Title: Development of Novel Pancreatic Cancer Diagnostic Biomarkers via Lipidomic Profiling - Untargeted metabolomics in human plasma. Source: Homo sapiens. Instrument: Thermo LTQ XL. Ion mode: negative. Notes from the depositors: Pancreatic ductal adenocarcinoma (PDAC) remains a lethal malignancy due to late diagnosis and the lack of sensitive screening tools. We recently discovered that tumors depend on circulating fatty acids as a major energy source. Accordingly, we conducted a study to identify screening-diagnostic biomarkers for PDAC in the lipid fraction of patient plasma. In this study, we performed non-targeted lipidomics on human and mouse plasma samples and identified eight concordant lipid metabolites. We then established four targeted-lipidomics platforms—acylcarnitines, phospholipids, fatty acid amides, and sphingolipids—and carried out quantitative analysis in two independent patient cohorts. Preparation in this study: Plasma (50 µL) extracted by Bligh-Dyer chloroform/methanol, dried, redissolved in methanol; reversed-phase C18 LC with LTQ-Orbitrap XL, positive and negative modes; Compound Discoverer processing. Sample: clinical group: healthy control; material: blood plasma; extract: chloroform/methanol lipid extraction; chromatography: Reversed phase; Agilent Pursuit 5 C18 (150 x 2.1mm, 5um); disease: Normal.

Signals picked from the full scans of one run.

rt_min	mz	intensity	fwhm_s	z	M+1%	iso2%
6.11	653.580	3.7e4	6	-	-	-
6.18	745.546	6.9e4	8	1	42	-
6.29	335.046	1.8e4	58	-	-	-
6.29	313.064	1.6e4	11	-	-	-
6.34	452.921	1.8e4	16	-	-	-
6.40	733.546	3.0e4	7	-	-	-
6.54	824.540	7.1e4	9	1	49	-
6.54	218.971	1.2e4	9	-	-	-
6.54	128.974	9.4e3	5	-	-	-
6.63	384.933	1.2e4	4	-	-	-
6.65	238.930	1.1e4	4	-	-	-
6.66	800.539	2.4e4	6	1	50	-
6.66	826.551	1.2e4	10	-	-	-
6.70	815.548	1.5e4	8	1	46	-
6.73	91.004	8.5e3	9	-	-	-
6.75	747.561	1.8e5	8	1	44	10
6.77	737.533	9.9e3	6	-	-	-
6.84	850.556	7.6e4	10	1	54	13
6.84	115.177	7.3e3	8	-	-	-
6.92	773.577	1.1e4	5	-	-	-
6.93	776.540	1.4e4	6	-	-	-
6.94	248.959	1.6e4	10	-	-	-
6.94	157.011	1.1e4	11	-	-	-
6.97	582.507	1.5e4	7	-	-	-
7.00	826.555	8.9e4	8	1	52	15
7.00	218.971	1.2e4	15	-	-	-
7.05	115.179	6.8e3	9	-	-	-
7.09	852.571	9.0e3	9	-	-	-
7.14	102.976	1.0e4	5	-	-	-
7.19	802.555	1.1e5	14	1	46	13
7.31	110.984	3.1e4	26	-	-	-
7.31	91.004	2.8e4	5	-	-	-
7.31	128.974	2.7e4	5	-	-	-
7.31	218.971	2.3e4	6	-	-	-
7.31	250.143	2.2e4	3	-	-	-
7.31	102.957	1.9e4	5	-	-	-
7.31	118.992	1.9e4	15	-	-	-
7.31	291.082	1.7e4	13	-	-	-
7.32	172.966	1.3e4	9	-	-	-
7.33	316.946	2.5e4	6	-	-	-
7.42	293.175	1.7e4	11	-	-	-
7.43	140.994	4.9e4	7	-	-	-
7.43	828.571	4.1e4	21	1	52	-
7.43	495.321	2.9e4	5	-	-	-
7.47	112.985	2.1e6	6	1	2	1
7.47	748.525	1.8e4	5	-	-	-
7.51	180.972	1.2e5	18	-	-	-
7.51	129.975	4.0e4	8	-	-	-
7.52	157.011	8.5e4	10	-	-	-
7.52	581.523	3.4e4	6	-	-	-
7.52	102.957	2.4e4	14	-	-	-
7.52	139.006	2.2e4	15	-	-	-
7.54	248.959	1.5e5	15	-	-	-
7.58	238.931	1.0e4	5	-	-	-
7.60	316.946	5.1e4	12	-	-	-
7.61	384.933	1.4e4	8	-	-	-
7.63	812.576	1.3e4	5	-	-	-
7.69	775.592	5.2e4	7	1	47	-
7.70	118.992	1.4e4	47	-	-	-
7.73	250.144	9.6e3	41	-	-	-
7.75	878.587	3.2e4	7	1	50	-
7.75	778.556	1.6e4	6	-	-	-
7.87	804.572	1.0e5	12	1	50	13
7.87	115.182	7.6e3	6	-	-	-
7.90	872.557	9.4e3	6	-	-	-
7.91	139.006	7.9e3	12	-	-	-
8.02	854.587	5.0e4	10	1	55	-
8.06	316.946	2.0e4	7	-	-	-
8.07	248.959	6.4e4	9	-	-	-
8.07	102.957	1.2e4	5	-	-	-
8.07	139.007	9.8e3	13	-	-	-
8.18	830.586	9.1e4	15	1	47	-
8.23	832.593	1.4e4	12	-	-	-
8.24	898.574	1.0e4	11	-	-	-
8.25	218.971	1.6e4	54	-	-	-
8.27	172.966	1.1e4	30	-	-	-
8.39	335.046	9.3e3	6	-	-	-
8.39	315.040	9.1e3	5	-	-	-
8.41	306.918	1.4e4	8	-	-	-
8.41	452.920	1.0e4	5	-	-	-
8.42	129.975	1.1e4	6	-	-	-
8.58	856.603	3.4e4	13	1	54	-
8.61	118.992	1.1e4	10	-	-	-
8.70	335.046	1.1e4	5	-	-	-
8.75	129.975	1.3e4	25	-	-	-
8.75	174.955	1.1e4	12	-	-	-
8.75	249.963	1.1e4	5	-	-	-
8.76	316.946	1.3e5	29	-	-	-
8.76	384.933	5.1e4	27	-	-	-
8.76	452.920	1.9e4	15	-	-	-
8.78	306.918	2.2e4	17	-	-	-
8.81	170.944	1.3e4	15	-	-	-
8.93	803.624	3.6e4	11	1	45	-
9.08	829.639	2.1e4	20	-	-	-
9.08	118.992	1.4e4	14	-	-	-
9.11	110.984	1.8e4	29	-	-	-
9.11	128.975	1.4e4	30	-	-	-
9.12	832.603	2.9e4	14	1	46	-
9.14	218.971	1.2e4	27	-	-	-
9.17	855.655	2.4e4	15	1	53	-
9.22	315.040	9.5e3	7	-	-	-
9.50	240.928	1.3e4	8	-	-	-
9.53	249.963	1.4e4	27	-	-	-
9.84	102.957	9.1e4	7	-	-	-
9.84	157.011	4.4e4	5	-	-	-
9.84	129.975	4.0e4	5	-	-	-
9.84	104.954	3.1e4	8	-	-	-
9.84	113.989	2.6e4	11	-	-	-
9.84	162.982	2.6e4	10	-	-	-
9.85	248.959	4.0e5	65	-	-	-
9.85	180.972	3.0e5	66	-	-	-
9.85	316.946	2.2e5	65	-	-	-
9.85	384.933	9.3e4	62	-	-	-
9.85	238.931	6.3e4	61	-	-	-
9.85	306.917	4.3e4	58	-	-	-
9.85	452.920	3.6e4	58	-	-	-
9.85	170.944	2.9e4	40	-	-	-
9.85	240.927	2.0e4	5	-	-	-
10.08	374.905	1.3e4	14	-	-	-
10.33	315.040	1.2e4	13	-	-	-
10.43	831.654	3.4e4	14	1	49	-
10.44	857.670	3.8e4	16	1	56	-
10.54	128.975	2.2e4	30	-	-	-
10.54	218.971	1.9e4	11	-	-	-
10.56	110.984	2.0e4	18	-	-	-
11.00	315.040	1.2e4	27	-	-	-
11.08	128.975	1.6e4	13	-	-	-
11.22	242.943	1.4e4	29	-	-	-
11.22	240.928	1.3e4	8	-	-	-
11.25	374.905	1.5e4	19	-	-	-
11.36	162.982	1.5e4	17	-	-	-
11.52	845.671	1.3e4	7	-	-	-
11.71	104.954	2.2e4	110	-	-	-
11.74	374.905	1.5e4	7	-	-	-
11.80	249.963	1.6e4	66	-	-	-
12.06	240.928	1.4e4	7	-	-	-
12.29	374.905	1.7e4	23	-	-	-
12.55	128.975	1.5e4	18	-	-	-
12.60	859.686	2.3e4	15	-	-	-
12.86	249.963	1.6e4	13	-	-	-
13.00	374.905	1.9e4	35	-	-	-
13.08	694.632	3.1e4	15	-	-	-
13.32	128.975	1.6e4	7	-	-	-
13.38	249.963	1.5e4	37	-	-	-
13.47	128.975	1.5e4	20	-	-	-
13.88	113.989	2.2e4	117	-	-	-
14.37	157.011	2.0e4	94	-	-	-
14.42	374.905	1.8e4	5	-	-	-
14.78	249.963	2.0e4	43	-	-	-
14.89	128.975	2.0e4	70	-	-	-
14.89	240.927	1.9e4	15	-	-	-
15.00	113.989	2.0e4	11	-	-	-
15.25	157.011	1.9e4	6	-	-	-
15.41	306.918	5.6e4	182	-	-	-
15.41	170.944	4.0e4	175	-	-	-
15.41	104.954	3.6e4	55	-	-	-
15.41	374.905	2.9e4	160	-	-	-
15.41	128.975	2.8e4	16	-	-	-
15.56	249.962	1.9e4	6	-	-	-
15.68	240.928	2.1e4	12	-	-	-
15.86	240.927	1.9e4	6	-	-	-
15.96	113.989	1.9e4	13	-	-	-
15.98	128.975	2.3e4	29	-	-	-
16.16	249.963	2.2e4	58	-	-	-
16.20	113.989	1.8e4	7	-	-	-
16.24	240.928	1.7e4	18	-	-	-
16.37	104.954	1.8e4	9	-	-	-
16.46	113.989	2.0e4	11	-	-	-
16.62	240.928	1.9e4	8	-	-	-
17.11	139.007	3.0e4	24	-	-	-
17.23	315.040	4.4e4	21	-	-	-
17.26	343.993	1.8e5	21	-	-	-
17.43	452.921	7.6e4	178	-	-	-
17.44	316.946	3.9e5	181	-	-	-
17.44	384.933	1.8e5	184	-	-	-
17.44	113.989	3.4e4	10	-	-	-
17.45	249.963	2.8e4	7	-	-	-
17.55	158.978	1.4e5	7	-	-	-
17.55	226.965	1.3e5	8	-	-	-
17.55	294.952	6.0e4	7	-	-	-
17.58	304.913	4.0e4	3	-	-	-
17.60	378.917	8.6e4	17	-	-	-
17.62	164.927	4.1e4	6	-	-	-
17.70	128.975	9.7e4	43	-	-	-
17.72	104.954	4.8e4	10	-	-	-
17.78	178.957	4.6e4	16	-	-	-
17.78	146.965	4.6e4	7	-	-	-
18.11	306.918	4.9e4	12	-	-	-
18.35	306.918	4.6e4	6	-	-	-
18.38	91.004	2.3e5	8	-	-	-
18.45	306.918	5.2e4	6	-	-	-
18.48	140.986	6.4e4	11	-	-	-
18.53	162.982	6.4e4	46	-	-	-
18.54	170.944	6.3e4	56	-	-	-
18.55	96.960	5.7e4	8	-	-	-
18.82	162.982	7.5e4	4	-	-	-
18.83	91.004	4.5e5	3	-	-	-
18.83	170.944	6.9e4	33	-	-	-
18.99	91.004	2.9e5	8	-	-	-
18.99	162.982	5.6e4	21	-	-	-
19.04	306.918	5.6e4	11	-	-	-
19.24	140.986	8.4e4	25	-	-	-
19.28	91.004	4.4e5	3	-	-	-
19.46	170.944	5.4e4	7	-	-	-
19.56	170.944	5.6e4	5	-	-	-
19.90	162.982	5.7e4	5	-	-	-
